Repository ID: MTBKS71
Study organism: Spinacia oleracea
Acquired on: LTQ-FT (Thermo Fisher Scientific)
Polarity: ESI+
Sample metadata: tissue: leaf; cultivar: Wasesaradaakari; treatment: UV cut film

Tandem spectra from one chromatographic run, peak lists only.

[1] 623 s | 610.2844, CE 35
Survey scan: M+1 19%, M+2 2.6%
- [195.1190, 18]
- [365.2846, 14]
- [368.1855, 11]
- [397.2323, 97]
- [398.1995, 25]
- [436.0962, 14]
- [448.2072, 100]
- [449.2043, 25]
- [577.2065, 24]
- [578.1992, 9]

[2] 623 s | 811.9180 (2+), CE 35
- [666.0984, 15]
- [666.7807, 19]
- [680.1701, 48]
- [680.8618, 67]
- [723.3719, 17]
- [736.6564, 60]
- [737.3742, 100]
- [788.6729, 33]
- [1165.4313, 17]
- [1166.4695, 25]

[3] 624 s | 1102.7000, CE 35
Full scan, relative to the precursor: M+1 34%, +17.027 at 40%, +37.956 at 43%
- [485.3967, 14]
- [486.3045, 13]
- [647.3499, 15]
- [648.1688, 21]
- [665.2112, 48]
- [666.2658, 100]
- [892.4288, 10]
- [1043.9590, 17]
- [1044.5922, 15]
- [1084.5502, 43]

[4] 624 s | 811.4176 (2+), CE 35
- [666.1307, 23]
- [680.1182, 63]
- [680.8482, 18]
- [722.7831, 21]
- [736.6791, 100]
- [737.4589, 26]
- [788.5668, 17]
- [1164.4255, 16]
- [1165.5101, 22]
- [1222.5347, 11]

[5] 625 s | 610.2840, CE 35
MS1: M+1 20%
- [195.1622, 18]
- [236.1767, 10]
- [365.2437, 14]
- [368.2051, 11]
- [397.1990, 95]
- [398.2372, 25]
- [436.0839, 14]
- [448.1755, 100]
- [449.2190, 22]
- [577.2463, 22]

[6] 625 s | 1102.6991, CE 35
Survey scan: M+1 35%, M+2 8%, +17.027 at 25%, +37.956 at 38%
- [339.1245, 9]
- [485.3312, 15]
- [486.3546, 19]
- [608.3219, 9]
- [647.2767, 15]
- [648.3086, 28]
- [665.2434, 100]
- [666.3069, 83]
- [1044.4965, 34]
- [1084.5789, 46]

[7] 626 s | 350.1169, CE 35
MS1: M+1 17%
- [106.1197, 29]
- [114.1487, 14]
- [160.0743, 100]
- [174.0815, 47]
- [191.0540, 10]
- [192.1700, 16]
- [333.0727, 13]

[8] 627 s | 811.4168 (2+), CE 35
- [666.1918, 34]
- [679.7653, 29]
- [680.4268, 60]
- [722.6960, 24]
- [727.7258, 14]
- [736.2444, 42]
- [736.9853, 100]
- [788.2061, 18]
- [1164.4415, 19]
- [1165.4600, 25]

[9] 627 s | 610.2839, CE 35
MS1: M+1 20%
- [195.1235, 19]
- [365.2321, 13]
- [368.2076, 12]
- [397.2208, 100]
- [398.2197, 23]
- [436.1253, 13]
- [448.2265, 97]
- [449.1924, 27]
- [577.2020, 22]
- [578.2199, 10]

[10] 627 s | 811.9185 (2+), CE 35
- [666.5497, 20]
- [680.2148, 80]
- [680.9585, 26]
- [722.8065, 20]
- [736.7391, 100]
- [737.4323, 69]
- [788.5027, 26]
- [1164.4830, 12]
- [1165.4688, 28]
- [1222.5471, 16]

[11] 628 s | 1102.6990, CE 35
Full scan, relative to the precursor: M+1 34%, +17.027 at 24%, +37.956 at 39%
- [485.2831, 13]
- [486.3108, 11]
- [608.3063, 8]
- [647.2356, 19]
- [648.2629, 20]
- [665.2802, 57]
- [666.2998, 100]
- [893.3052, 9]
- [1044.3789, 20]
- [1084.6907, 22]

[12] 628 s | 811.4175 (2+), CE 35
- [666.0753, 21]
- [680.0403, 66]
- [680.9030, 15]
- [722.6200, 19]
- [736.5805, 100]
- [737.4367, 16]
- [788.5432, 13]
- [1065.4479, 11]
- [1164.4795, 19]
- [1165.5144, 16]

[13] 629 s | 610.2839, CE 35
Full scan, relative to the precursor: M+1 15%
- [195.1036, 18]
- [236.2910, 10]
- [365.2207, 14]
- [368.1521, 10]
- [397.1985, 100]
- [398.2458, 23]
- [436.0953, 15]
- [448.1417, 99]
- [449.1908, 23]
- [577.2477, 24]

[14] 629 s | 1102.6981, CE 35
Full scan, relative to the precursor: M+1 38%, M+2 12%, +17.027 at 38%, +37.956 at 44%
- [485.2700, 18]
- [486.1483, 18]
- [487.1868, 10]
- [608.2719, 12]
- [647.3728, 19]
- [648.3839, 25]
- [665.2001, 75]
- [666.2244, 100]
- [1044.3298, 29]
- [1084.6073, 30]

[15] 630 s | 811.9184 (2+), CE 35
- [666.2924, 26]
- [667.0111, 13]
- [680.1660, 67]
- [680.9807, 41]
- [722.7562, 17]
- [736.7540, 100]
- [737.4578, 67]
- [788.5712, 24]
- [1165.4817, 26]
- [1166.5063, 12]

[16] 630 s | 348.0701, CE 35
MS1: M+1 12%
- [119.0825, 6]
- [136.1264, 100]

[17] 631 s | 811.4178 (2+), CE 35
- [666.0705, 27]
- [679.8009, 43]
- [680.4684, 43]
- [722.6204, 18]
- [736.5729, 100]
- [737.4472, 15]
- [788.5235, 13]
- [1164.4426, 22]
- [1165.5439, 15]
- [1221.4930, 11]

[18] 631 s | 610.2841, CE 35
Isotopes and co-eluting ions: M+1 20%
- [195.1533, 20]
- [236.1428, 9]
- [365.1469, 17]
- [368.1274, 13]
- [397.1859, 94]
- [398.2854, 26]
- [436.1039, 14]
- [448.1285, 100]
- [449.1624, 25]
- [577.2477, 24]

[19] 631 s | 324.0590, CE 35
- [112.1682, 5]
- [268.1285, 100]

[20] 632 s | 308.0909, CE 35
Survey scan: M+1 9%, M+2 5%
- [144.0175, 4]
- [162.1527, 30]
- [179.1680, 100]
- [232.9932, 18]
- [290.1076, 6]

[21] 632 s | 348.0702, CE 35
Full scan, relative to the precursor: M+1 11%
- [119.1041, 6]
- [136.1231, 100]

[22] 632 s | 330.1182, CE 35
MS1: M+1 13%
- [150.0768, 64]
- [168.1384, 100]

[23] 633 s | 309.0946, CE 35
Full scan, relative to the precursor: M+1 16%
- [162.1017, 27]
- [179.0587, 100]
- [180.0652, 5]
- [233.0285, 16]
- [290.0757, 6]

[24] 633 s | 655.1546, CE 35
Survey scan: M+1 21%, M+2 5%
- [233.2513, 4]
- [306.2413, 9]
- [307.8295, 7]
- [332.6942, 5]
- [348.0845, 100]
- [418.3654, 5]
- [442.0545, 5]
- [461.8690, 5]
- [608.2695, 8]
- [609.5284, 5]

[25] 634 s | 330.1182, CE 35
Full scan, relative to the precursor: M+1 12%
- [150.0723, 62]
- [168.1877, 100]

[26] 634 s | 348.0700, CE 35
- [119.1273, 6]
- [136.1048, 100]

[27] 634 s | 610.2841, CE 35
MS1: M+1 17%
- [195.1079, 17]
- [365.1816, 13]
- [368.2223, 8]
- [397.2114, 94]
- [398.2453, 25]
- [436.1084, 13]
- [448.1666, 100]
- [449.2372, 24]
- [577.2238, 23]
- [578.2719, 11]

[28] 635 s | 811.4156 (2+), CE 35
- [666.4792, 16]
- [680.0754, 70]
- [680.9908, 14]
- [722.6516, 21]
- [736.5496, 100]
- [737.4302, 24]
- [788.4948, 13]
- [1065.4631, 12]
- [1164.4473, 21]
- [1165.4703, 15]

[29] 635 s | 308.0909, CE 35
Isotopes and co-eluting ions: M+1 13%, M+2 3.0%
- [130.1247, 14]
- [162.1107, 31]
- [179.0742, 100]
- [233.1404, 18]
- [244.0304, 5]
- [269.7335, 5]
- [275.7306, 6]
- [280.0686, 6]
- [290.0713, 5]
- [298.7245, 12]

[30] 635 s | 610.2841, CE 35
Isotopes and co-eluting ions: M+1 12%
- [195.1533, 16]
- [365.2214, 12]
- [368.1187, 9]
- [397.1722, 91]
- [398.2300, 20]
- [436.1135, 14]
- [448.2000, 100]
- [449.2772, 19]
- [577.2321, 23]
- [578.2710, 8]

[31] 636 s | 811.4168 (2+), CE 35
- [666.5096, 16]
- [680.1012, 68]
- [680.9550, 12]
- [736.5579, 100]
- [737.4785, 18]
- [788.0363, 14]
- [1065.3901, 11]
- [1164.4430, 18]
- [1165.4814, 16]
- [1221.4683, 11]

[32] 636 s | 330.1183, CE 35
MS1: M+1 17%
- [150.0671, 57]
- [168.1047, 100]

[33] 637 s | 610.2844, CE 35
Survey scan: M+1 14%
- [195.1048, 18]
- [236.1893, 9]
- [365.2358, 14]
- [368.1619, 11]
- [397.2310, 99]
- [398.2517, 24]
- [436.1116, 12]
- [448.2136, 100]
- [449.2053, 25]
- [577.2296, 25]

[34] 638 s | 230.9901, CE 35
- [116.1444, 7]
- [132.1651, 35]
- [185.1260, 39]
- [195.2499, 19]
- [213.1133, 100]
- [214.2035, 20]

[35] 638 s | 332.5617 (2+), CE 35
- [123.1029, 71]
- [136.0537, 5]
- [152.1959, 8]
- [170.1122, 10]
- [232.1912, 4]
- [314.0678, 100]
- [315.0892, 5]
- [523.9955, 41]
- [541.9902, 56]

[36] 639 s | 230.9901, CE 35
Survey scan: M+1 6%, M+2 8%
- [116.0316, 12]
- [132.1565, 72]
- [171.1607, 9]
- [185.0728, 40]
- [187.1330, 5]
- [195.1546, 15]
- [196.0827, 23]
- [212.0045, 9]
- [213.2259, 100]
- [214.2454, 23]

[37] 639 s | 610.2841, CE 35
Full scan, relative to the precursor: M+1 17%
- [195.0945, 17]
- [236.1225, 9]
- [365.2203, 14]
- [368.2969, 10]
- [397.2390, 91]
- [398.2401, 23]
- [436.1625, 12]
- [448.1978, 100]
- [449.1934, 23]
- [577.2233, 22]

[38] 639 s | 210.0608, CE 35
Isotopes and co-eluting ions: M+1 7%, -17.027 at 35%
- [175.0573, 6]
- [192.9001, 100]

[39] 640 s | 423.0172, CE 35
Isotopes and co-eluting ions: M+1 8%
- [204.2255, 17]
- [231.1211, 18]
- [233.0049, 13]
- [327.1651, 13]
- [330.1195, 21]
- [348.2234, 97]
- [377.4340, 18]
- [403.9337, 28]
- [404.7763, 100]
- [405.4038, 23]

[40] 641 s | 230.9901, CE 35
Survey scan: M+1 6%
- [116.1222, 3]
- [132.0891, 71]
- [154.0006, 5]
- [171.1921, 5]
- [185.0922, 52]
- [212.0739, 6]
- [213.0817, 100]
- [222.2456, 7]

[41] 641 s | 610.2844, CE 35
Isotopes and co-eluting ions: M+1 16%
- [195.1360, 16]
- [236.1585, 10]
- [365.1863, 14]
- [368.1491, 10]
- [397.2145, 94]
- [398.2397, 24]
- [436.1430, 11]
- [448.1094, 100]
- [449.2589, 24]
- [577.2303, 22]

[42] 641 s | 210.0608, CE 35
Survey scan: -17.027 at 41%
- [175.0118, 6]
- [192.9298, 100]

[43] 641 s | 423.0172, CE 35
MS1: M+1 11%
- [231.0603, 11]
- [290.1492, 16]
- [306.1625, 11]
- [316.7495, 9]
- [320.1528, 12]
- [330.0360, 19]
- [348.1934, 99]
- [361.2808, 8]
- [387.0780, 16]
- [405.1164, 100]

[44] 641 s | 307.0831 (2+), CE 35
- [130.0709, 90]
- [242.5741, 26]
- [269.5515, 32]
- [275.6375, 48]
- [298.5399, 100]
- [355.1523, 89]
- [356.1270, 8]
- [409.1163, 11]
- [484.0920, 59]
- [538.1519, 11]

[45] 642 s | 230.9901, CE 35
- [116.1483, 58]
- [148.1227, 21]
- [155.8771, 21]
- [185.1495, 100]
- [187.0632, 23]
- [195.1325, 50]
- [196.1513, 76]
- [212.1528, 38]
- [213.1558, 98]
- [214.1317, 57]

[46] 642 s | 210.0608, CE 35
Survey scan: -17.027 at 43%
- [174.9573, 7]
- [192.8802, 100]

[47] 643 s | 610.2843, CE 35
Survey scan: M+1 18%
- [195.1877, 17]
- [365.1537, 16]
- [368.1299, 10]
- [397.1769, 93]
- [398.2904, 23]
- [436.0819, 13]
- [448.1542, 100]
- [449.1749, 22]
- [577.2427, 23]
- [578.2601, 8]

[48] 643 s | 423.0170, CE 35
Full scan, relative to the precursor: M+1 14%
- [186.1735, 11]
- [227.2303, 17]
- [231.0284, 21]
- [245.1673, 8]
- [302.0212, 8]
- [330.0696, 35]
- [348.0846, 100]
- [354.0547, 8]
- [387.0423, 23]
- [405.0931, 94]

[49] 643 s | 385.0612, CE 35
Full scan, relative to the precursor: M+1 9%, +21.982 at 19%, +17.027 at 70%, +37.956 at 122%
- [129.0890, 9]
- [174.9318, 33]
- [192.9808, 100]
- [244.0731, 5]
- [287.7413, 10]
- [340.9834, 19]
- [352.2819, 6]
- [366.2734, 6]
- [367.2457, 7]
- [368.1833, 7]

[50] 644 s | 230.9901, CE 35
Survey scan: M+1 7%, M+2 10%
- [116.1133, 8]
- [132.0457, 58]
- [141.1570, 9]
- [155.1189, 10]
- [173.9116, 8]
- [185.1644, 100]
- [194.1470, 11]
- [194.7712, 9]
- [212.2127, 10]
- [213.1746, 53]

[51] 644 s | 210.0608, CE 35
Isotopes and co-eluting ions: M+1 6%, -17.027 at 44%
- [175.0488, 6]
- [192.9217, 100]

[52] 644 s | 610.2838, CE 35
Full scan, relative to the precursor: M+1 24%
- [195.1283, 19]
- [236.1784, 10]
- [365.2268, 13]
- [368.1767, 11]
- [397.2167, 97]
- [398.2047, 23]
- [436.0997, 12]
- [448.1920, 100]
- [449.1896, 21]
- [577.2113, 23]

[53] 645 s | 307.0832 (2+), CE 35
- [130.0731, 97]
- [242.5678, 31]
- [269.6501, 38]
- [275.5613, 54]
- [298.5617, 90]
- [355.0222, 100]
- [381.0749, 8]
- [409.1396, 16]
- [484.0739, 53]
- [538.1219, 17]

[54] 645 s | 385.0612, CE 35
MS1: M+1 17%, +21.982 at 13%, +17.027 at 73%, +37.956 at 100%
- [157.1970, 6]
- [169.0568, 6]
- [192.9505, 100]
- [222.0038, 13]
- [273.1655, 4]
- [322.9740, 5]
- [326.9659, 4]
- [340.9318, 12]
- [367.2647, 10]
- [370.1386, 21]

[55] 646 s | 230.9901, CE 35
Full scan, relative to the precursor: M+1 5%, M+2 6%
- [132.0891, 100]
- [161.0593, 4]
- [166.1121, 4]
- [175.1430, 5]
- [185.1138, 47]
- [194.9295, 5]
- [199.2164, 5]
- [202.1306, 7]
- [213.1588, 28]
- [222.2510, 8]

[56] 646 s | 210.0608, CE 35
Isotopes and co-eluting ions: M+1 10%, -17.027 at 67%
- [175.0736, 7]
- [192.8961, 100]

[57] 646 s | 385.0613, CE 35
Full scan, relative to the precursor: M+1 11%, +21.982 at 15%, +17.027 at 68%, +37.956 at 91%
- [129.0276, 22]
- [146.9204, 21]
- [157.1270, 29]
- [175.1775, 26]
- [192.8556, 100]
- [198.1400, 11]
- [225.1713, 11]
- [305.1843, 16]
- [364.3681, 15]
- [366.8932, 15]

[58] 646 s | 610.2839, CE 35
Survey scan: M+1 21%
- [195.1582, 18]
- [236.2417, 8]
- [365.2648, 13]
- [368.2033, 12]
- [397.3002, 98]
- [398.2606, 22]
- [436.0809, 13]
- [448.1948, 100]
- [449.2019, 22]
- [577.2505, 22]

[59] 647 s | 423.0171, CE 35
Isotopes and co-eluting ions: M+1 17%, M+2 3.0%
- [231.0104, 87]
- [247.0544, 19]
- [317.1257, 57]
- [331.2178, 16]
- [332.9912, 20]
- [348.0722, 100]
- [354.1923, 31]
- [361.1336, 16]
- [404.1651, 19]
- [404.9936, 75]

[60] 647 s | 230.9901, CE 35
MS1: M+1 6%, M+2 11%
- [99.1259, 4]
- [131.1687, 4]
- [132.1558, 100]
- [157.0296, 6]
- [181.9528, 5]
- [185.2027, 95]
- [187.0327, 4]
- [194.1965, 9]
- [197.9188, 5]

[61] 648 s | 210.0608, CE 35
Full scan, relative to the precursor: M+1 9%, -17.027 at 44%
- [174.9723, 6]
- [192.8671, 100]

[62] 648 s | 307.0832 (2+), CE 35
- [130.0447, 78]
- [242.5025, 22]
- [243.2049, 8]
- [269.5846, 35]
- [275.5835, 46]
- [298.6172, 88]
- [355.0861, 100]
- [409.0200, 12]
- [484.0847, 47]
- [538.0518, 14]

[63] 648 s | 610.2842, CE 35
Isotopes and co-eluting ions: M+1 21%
- [195.2302, 18]
- [236.1784, 9]
- [365.2512, 14]
- [368.1503, 10]
- [397.1877, 99]
- [398.2148, 24]
- [436.1505, 12]
- [448.1829, 100]
- [449.2055, 22]
- [577.2144, 22]

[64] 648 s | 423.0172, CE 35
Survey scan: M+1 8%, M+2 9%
- [204.1190, 10]
- [231.0874, 16]
- [249.0009, 6]
- [317.1131, 4]
- [320.0861, 7]
- [330.1172, 7]
- [354.0237, 3]
- [361.0681, 4]
- [377.4672, 7]
- [404.9273, 100]

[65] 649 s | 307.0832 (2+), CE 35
- [130.0797, 93]
- [242.6772, 30]
- [269.6430, 38]
- [275.6351, 47]
- [298.5806, 87]
- [355.1684, 100]
- [380.9794, 6]
- [409.1229, 12]
- [484.0409, 57]
- [538.1109, 13]

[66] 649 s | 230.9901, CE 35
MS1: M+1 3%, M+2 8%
- [157.1618, 4]
- [170.1734, 7]
- [185.1587, 100]
- [187.0965, 7]
- [188.2424, 5]
- [195.0182, 4]
- [212.1636, 22]
- [213.1742, 27]
- [214.1881, 6]

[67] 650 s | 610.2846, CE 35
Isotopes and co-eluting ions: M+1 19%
- [195.1066, 18]
- [236.1736, 9]
- [365.2406, 14]
- [368.1970, 11]
- [397.2446, 100]
- [398.2163, 25]
- [436.0756, 13]
- [448.1868, 98]
- [449.2603, 21]
- [577.1946, 22]

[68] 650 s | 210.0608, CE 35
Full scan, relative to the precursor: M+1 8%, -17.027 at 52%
- [175.0617, 7]
- [192.9263, 100]

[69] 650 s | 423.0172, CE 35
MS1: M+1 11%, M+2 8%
- [179.0698, 11]
- [230.8235, 30]
- [291.2307, 32]
- [311.9893, 8]
- [330.0056, 13]
- [334.9621, 12]
- [347.9624, 22]
- [361.3054, 18]
- [405.1158, 100]
- [407.1599, 9]

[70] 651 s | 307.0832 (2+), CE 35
- [130.0860, 94]
- [242.5504, 29]
- [243.1865, 6]
- [269.5795, 36]
- [275.6576, 51]
- [298.5906, 100]
- [355.0413, 100]
- [409.0101, 12]
- [484.0576, 54]
- [538.0673, 13]

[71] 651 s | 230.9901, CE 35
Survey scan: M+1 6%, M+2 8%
- [103.1304, 10]
- [182.1386, 10]
- [184.2022, 8]
- [185.2267, 100]
- [203.0968, 8]
- [213.2522, 28]
- [214.1117, 12]

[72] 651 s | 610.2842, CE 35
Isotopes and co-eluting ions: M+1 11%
- [195.1145, 17]
- [365.1977, 14]
- [368.1793, 11]
- [397.1901, 99]
- [398.2991, 25]
- [436.0624, 14]
- [448.1911, 100]
- [449.1605, 22]
- [577.2061, 25]
- [578.2621, 9]

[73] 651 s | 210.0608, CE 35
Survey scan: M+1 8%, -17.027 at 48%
- [175.0637, 6]
- [192.9055, 100]

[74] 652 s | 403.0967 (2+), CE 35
- [148.3225, 24]
- [203.0273, 11]
- [231.3423, 100]
- [240.2158, 7]
- [257.0021, 33]
- [270.2939, 29]
- [325.0894, 14]
- [366.9892, 62]
- [385.2639, 43]

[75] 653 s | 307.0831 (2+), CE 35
- [130.1755, 88]
- [242.6394, 31]
- [269.6371, 35]
- [275.5846, 41]
- [298.6047, 92]
- [355.0934, 100]
- [381.0442, 6]
- [409.0635, 15]
- [484.0308, 52]
- [538.1390, 15]

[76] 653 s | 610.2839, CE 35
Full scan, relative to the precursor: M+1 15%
- [195.1183, 17]
- [236.1239, 9]
- [365.2078, 14]
- [368.1846, 10]
- [397.2383, 100]
- [398.3068, 25]
- [436.1891, 12]
- [448.2051, 99]
- [449.2065, 23]
- [577.2186, 24]

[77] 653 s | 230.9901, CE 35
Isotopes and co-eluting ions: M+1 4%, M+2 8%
- [83.0701, 3]
- [131.9713, 77]
- [159.1294, 3]
- [165.1893, 10]
- [166.1013, 11]
- [183.1194, 3]
- [185.1621, 100]
- [199.2145, 3]
- [214.2143, 8]

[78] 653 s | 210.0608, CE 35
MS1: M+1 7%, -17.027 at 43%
- [174.9743, 6]
- [192.9263, 100]

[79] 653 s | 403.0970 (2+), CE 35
- [129.9381, 15]
- [166.2787, 19]
- [172.0076, 16]
- [203.2319, 47]
- [231.1776, 41]
- [299.1808, 42]
- [303.3607, 17]
- [341.1378, 100]
- [342.2885, 23]
- [385.1126, 66]

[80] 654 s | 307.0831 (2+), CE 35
- [130.0643, 93]
- [242.7835, 33]
- [269.5553, 33]
- [275.6266, 51]
- [298.5610, 95]
- [355.0381, 100]
- [380.9761, 7]
- [409.1306, 12]
- [484.0316, 55]
- [538.1874, 14]

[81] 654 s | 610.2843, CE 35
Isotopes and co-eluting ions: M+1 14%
- [195.1973, 19]
- [236.2768, 8]
- [365.2952, 13]
- [368.1296, 13]
- [397.1395, 97]
- [398.2368, 29]
- [436.1551, 14]
- [448.1920, 100]
- [449.2748, 27]
- [577.1985, 26]

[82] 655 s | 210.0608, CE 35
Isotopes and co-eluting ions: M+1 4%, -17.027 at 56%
- [175.0454, 7]
- [193.0285, 100]

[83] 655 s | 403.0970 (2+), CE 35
- [157.1062, 17]
- [177.0629, 33]
- [228.0948, 30]
- [240.2594, 34]
- [312.8384, 46]
- [349.2975, 43]
- [375.1928, 30]
- [385.0876, 100]
- [401.3463, 56]
- [610.0150, 21]

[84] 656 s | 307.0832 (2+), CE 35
- [130.1185, 93]
- [242.7092, 34]
- [269.5834, 29]
- [275.5790, 50]
- [298.5650, 92]
- [355.0418, 100]
- [380.9461, 6]
- [409.1435, 13]
- [484.1070, 60]
- [538.0477, 13]

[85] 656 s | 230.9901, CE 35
- [131.0693, 8]
- [157.0970, 6]
- [158.9987, 5]
- [175.1844, 4]
- [185.2057, 100]
- [200.9115, 5]
- [202.1566, 6]
- [212.1025, 6]
- [213.1225, 14]
- [214.0150, 9]

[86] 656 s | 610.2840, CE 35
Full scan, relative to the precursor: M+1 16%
- [195.1109, 16]
- [236.1770, 10]
- [365.1775, 14]
- [368.1790, 12]
- [397.1959, 93]
- [398.2000, 24]
- [436.0735, 13]
- [448.1384, 100]
- [449.1790, 24]
- [577.2634, 23]

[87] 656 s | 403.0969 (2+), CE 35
- [189.5025, 26]
- [229.0388, 23]
- [269.7019, 37]
- [317.8303, 27]
- [328.8572, 29]
- [359.2580, 19]
- [371.0909, 12]
- [384.6440, 100]
- [385.3554, 64]
- [386.8978, 61]

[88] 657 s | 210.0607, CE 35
- [174.9936, 7]
- [193.0280, 100]

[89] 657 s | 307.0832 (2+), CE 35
- [130.0760, 85]
- [242.6788, 30]
- [269.5939, 32]
- [275.6297, 49]
- [298.5294, 80]
- [299.1776, 6]
- [355.0961, 100]
- [409.0660, 10]
- [484.0605, 46]
- [538.0707, 13]

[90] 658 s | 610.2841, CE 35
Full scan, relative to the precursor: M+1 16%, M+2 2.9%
- [195.0639, 18]
- [365.2110, 14]
- [368.2889, 10]
- [397.2191, 100]
- [398.2592, 30]
- [436.2117, 11]
- [448.2262, 96]
- [449.2289, 30]
- [577.2010, 21]
- [578.2916, 12]

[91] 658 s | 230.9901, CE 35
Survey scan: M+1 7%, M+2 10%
- [123.9865, 7]
- [157.0070, 10]
- [175.1128, 9]
- [185.1157, 100]
- [188.1544, 10]
- [194.1665, 12]
- [196.1037, 23]
- [200.1402, 15]
- [212.2521, 16]
- [213.1573, 33]

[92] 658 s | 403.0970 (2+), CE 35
- [174.1168, 17]
- [202.0893, 12]
- [203.2534, 10]
- [240.0511, 10]
- [248.9798, 20]
- [254.9738, 11]
- [359.1759, 16]
- [385.0086, 100]
- [532.3596, 19]

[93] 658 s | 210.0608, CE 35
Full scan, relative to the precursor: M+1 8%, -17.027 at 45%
- [175.0078, 7]
- [192.9456, 100]

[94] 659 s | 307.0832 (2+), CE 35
- [130.0937, 92]
- [242.7715, 34]
- [269.6465, 35]
- [275.5857, 55]
- [298.5203, 83]
- [355.0355, 100]
- [381.0708, 6]
- [409.1718, 14]
- [484.0797, 57]
- [538.1005, 13]

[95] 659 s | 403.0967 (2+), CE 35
- [158.3502, 38]
- [195.3315, 34]
- [202.6338, 48]
- [211.1488, 43]
- [272.8856, 54]
- [297.1213, 100]
- [329.2468, 76]
- [340.6968, 63]
- [351.1559, 67]
- [367.1951, 90]

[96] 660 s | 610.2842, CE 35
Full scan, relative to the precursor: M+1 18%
- [195.1346, 16]
- [236.2065, 9]
- [365.2167, 12]
- [368.3179, 13]
- [397.2428, 100]
- [398.2434, 25]
- [436.1379, 14]
- [448.1957, 96]
- [449.1682, 25]
- [577.2803, 22]

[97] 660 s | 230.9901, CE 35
- [132.1680, 17]
- [185.0655, 100]
- [194.1239, 6]
- [213.1077, 5]
- [214.0616, 18]

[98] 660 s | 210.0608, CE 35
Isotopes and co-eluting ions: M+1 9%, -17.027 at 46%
- [174.9432, 7]
- [192.9537, 100]

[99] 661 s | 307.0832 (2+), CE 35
- [130.1004, 90]
- [242.5771, 27]
- [269.6138, 41]
- [275.5952, 47]
- [298.6060, 86]
- [355.1718, 100]
- [381.0914, 7]
- [409.1848, 15]
- [484.1552, 58]
- [538.1384, 13]

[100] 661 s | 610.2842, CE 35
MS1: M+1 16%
- [195.2074, 17]
- [236.2876, 10]
- [365.2222, 14]
- [368.1429, 12]
- [397.2269, 98]
- [398.1879, 23]
- [436.1987, 12]
- [448.1711, 100]
- [449.1915, 20]
- [577.2706, 24]

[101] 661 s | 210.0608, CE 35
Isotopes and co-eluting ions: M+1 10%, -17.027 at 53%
- [174.9884, 7]
- [193.0010, 100]

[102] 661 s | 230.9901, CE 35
- [132.0085, 7]
- [159.0849, 9]
- [185.0790, 100]
- [186.9832, 4]
- [188.1717, 4]
- [212.1344, 10]
- [213.2672, 24]
- [214.2595, 19]

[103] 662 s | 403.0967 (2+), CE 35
- [202.0031, 38]
- [229.3811, 16]
- [239.9675, 29]
- [241.3791, 32]
- [246.3746, 22]
- [253.3441, 28]
- [366.8763, 17]
- [375.1493, 38]
- [385.0110, 100]
- [386.8369, 90]

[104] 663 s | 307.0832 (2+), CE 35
- [130.0860, 93]
- [242.5859, 28]
- [269.6106, 38]
- [275.6958, 47]
- [298.5961, 85]
- [355.0713, 100]
- [381.0338, 6]
- [409.1901, 12]
- [484.0787, 57]
- [538.1077, 13]

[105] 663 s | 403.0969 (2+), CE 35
- [231.0791, 100]
- [240.4599, 54]
- [357.0596, 58]
- [358.8545, 25]
- [370.9502, 24]
- [385.1391, 58]
- [387.1234, 53]
- [388.5173, 22]

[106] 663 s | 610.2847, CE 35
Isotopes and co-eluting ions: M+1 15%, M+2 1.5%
- [195.1178, 18]
- [365.2349, 13]
- [368.1975, 11]
- [397.2126, 98]
- [398.3044, 22]
- [436.0955, 14]
- [448.1827, 100]
- [449.2574, 22]
- [577.2355, 25]
- [578.1852, 9]

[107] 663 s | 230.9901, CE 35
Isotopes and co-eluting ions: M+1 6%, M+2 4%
- [132.0586, 10]
- [132.9885, 4]
- [157.0442, 8]
- [172.1665, 6]
- [185.0174, 100]
- [198.8320, 4]
- [199.7986, 6]
- [203.0076, 5]
- [213.1556, 32]
- [214.1186, 36]

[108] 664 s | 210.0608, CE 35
- [175.0484, 6]
- [192.9430, 100]

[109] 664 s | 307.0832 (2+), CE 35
- [130.0817, 98]
- [242.5351, 23]
- [269.6295, 31]
- [275.5762, 52]
- [298.5250, 88]
- [355.1234, 100]
- [380.9962, 7]
- [409.1983, 12]
- [484.1147, 58]
- [538.1157, 14]

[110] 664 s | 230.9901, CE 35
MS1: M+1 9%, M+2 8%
- [85.8689, 4]
- [115.0701, 9]
- [131.9222, 5]
- [157.1305, 19]
- [172.1118, 4]
- [185.1054, 100]
- [200.0145, 12]
- [203.1936, 8]
- [212.1614, 7]
- [214.0922, 25]

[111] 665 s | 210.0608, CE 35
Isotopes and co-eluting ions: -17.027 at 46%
- [175.0889, 6]
- [192.8846, 100]

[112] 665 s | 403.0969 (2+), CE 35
- [240.3980, 46]
- [242.8348, 46]
- [269.0592, 63]
- [298.9762, 41]
- [305.2625, 48]
- [308.1447, 20]
- [341.0731, 88]
- [346.2228, 58]
- [384.3974, 63]
- [385.1979, 100]

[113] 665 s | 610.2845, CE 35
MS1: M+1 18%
- [195.0538, 19]
- [236.1400, 10]
- [365.1831, 12]
- [368.1799, 10]
- [397.2490, 98]
- [398.2460, 25]
- [436.1464, 14]
- [448.1745, 100]
- [449.2172, 25]
- [577.2560, 22]

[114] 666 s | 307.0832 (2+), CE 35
- [130.1095, 98]
- [242.7388, 38]
- [269.6740, 33]
- [275.5830, 56]
- [298.5688, 98]
- [355.0851, 100]
- [380.9933, 9]
- [409.1966, 11]
- [484.0696, 61]
- [538.1528, 16]

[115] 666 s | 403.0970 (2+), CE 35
- [116.1824, 40]
- [120.9897, 100]
- [131.1266, 31]
- [208.0919, 82]
- [229.1438, 79]
- [285.1863, 34]
- [304.1436, 46]
- [328.6073, 45]
- [347.2487, 28]
- [358.9333, 51]

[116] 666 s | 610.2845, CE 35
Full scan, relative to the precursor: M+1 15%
- [195.1912, 16]
- [236.1593, 8]
- [365.1983, 13]
- [368.1656, 11]
- [397.2348, 91]
- [398.1959, 24]
- [436.2075, 13]
- [448.1234, 100]
- [449.2623, 24]
- [577.2342, 23]

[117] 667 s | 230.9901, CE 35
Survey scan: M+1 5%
- [132.1737, 10]
- [167.1746, 3]
- [185.0899, 100]
- [212.0084, 7]
- [213.0667, 11]
- [214.0614, 20]
- [216.2096, 8]

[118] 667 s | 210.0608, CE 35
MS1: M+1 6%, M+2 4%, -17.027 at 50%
- [175.0145, 7]
- [192.9303, 100]
